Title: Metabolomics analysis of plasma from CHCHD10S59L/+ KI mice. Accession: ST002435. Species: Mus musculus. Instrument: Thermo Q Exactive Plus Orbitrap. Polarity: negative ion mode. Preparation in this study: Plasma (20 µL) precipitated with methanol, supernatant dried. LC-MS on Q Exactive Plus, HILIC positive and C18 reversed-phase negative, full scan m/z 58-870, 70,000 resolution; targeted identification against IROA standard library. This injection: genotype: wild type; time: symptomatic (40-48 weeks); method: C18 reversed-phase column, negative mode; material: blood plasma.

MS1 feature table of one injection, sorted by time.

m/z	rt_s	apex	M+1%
413.928	48	2.4e5	-
788.898	48	2.1e5	-
631.868	48	2.0e5	-
782.892	48	1.9e5	-
127.050	48	1.1e6	-
500.974	48	8.3e5	-
292.059	48	6.8e5	-
457.989	48	6.7e5	-
428.034	48	6.3e5	-
496.021	48	5.0e5	-
631.996	48	4.4e5	-
661.952	48	3.5e5	-
359.990	48	3.1e5	-
167.043	48	3.0e5	-
292.003	48	2.5e5	-
609.938	48	2.2e5	-
116.920	48	2.0e5	-
405.975	48	1.9e5	-
411.931	48	1.0e6	-
479.919	48	1.0e6	-
254.026	48	7.7e5	-
364.998	48	5.3e5	-
525.976	48	4.9e5	-
593.963	48	4.7e5	-
360.047	48	4.7e5	-
564.008	48	4.5e5	-
79.956	48	3.7e5	-
678.929	48	3.5e5	-
474.967	48	3.5e5	-
542.954	48	3.4e5	-
767.972	48	3.3e5	-
439.978	48	3.3e5	-
313.114	48	2.8e5	-
610.942	48	2.5e5	-
286.103	48	2.2e5	-
677.925	48	2.2e5	-
575.953	48	2.0e5	-
390.001	48	1.0e6	-
168.027	48	7.5e5	-
304.003	48	6.9e5	-
371.991	48	6.1e5	-
214.033	48	4.1e5	-
406.979	48	3.6e5	-
507.965	48	3.2e5	-
338.992	48	2.8e5	-
361.037	48	2.7e5	-
473.963	48	2.5e5	-
130.050	48	2.2e5	-
582.014	48	2.2e5	-
401.023	48	2.0e5	-
275.956	48	1.9e5	-
236.015	49	1.2e6	-
378.051	49	4.1e5	-
514.026	49	3.1e5	-
119.053	49	2.9e5	-
294.053	49	2.1e5	-
242.075	49	1.2e6	-
310.064	49	6.2e5	-
506.064	49	6.1e5	-
446.038	49	4.3e5	-
265.048	49	3.6e5	-
642.039	49	3.1e5	-
207.968	49	2.4e5	-
710.026	49	2.3e5	-
271.004	49	6.4e5	-
537.987	49	6.2e5	-
574.051	49	4.1e5	-
741.949	49	2.0e5	-
470.000	50	1.1e6	13
438.076	50	7.9e5	-
154.061	50	6.8e5	-
359.120	50	5.6e5	-
605.975	50	5.1e5	-
156.027	50	4.7e5	-
673.962	50	4.0e5	-
349.999	50	3.6e5	-
549.009	50	2.6e5	-
502.076	50	2.5e5	-
95.013	50	1.0e6	-
284.099	50	8.7e5	-
277.059	50	7.6e5	-
232.026	50	5.5e5	-
413.034	50	5.3e5	-
417.986	50	4.2e5	-
553.961	50	3.9e5	-
481.022	50	3.6e5	-
485.974	50	3.5e5	-
621.949	50	3.3e5	-
78.957	50	3.1e5	-
157.061	50	3.1e5	-
318.081	50	2.8e5	-
112.050	50	2.6e5	-
434.089	50	2.6e5	-
309.023	50	2.4e5	-
689.936	50	2.0e5	-
271.103	50	1.9e5	-
83.013	50	6.7e5	-
58.005	50	6.3e5	-
283.114	50	4.1e5	-
345.047	50	3.8e5	-
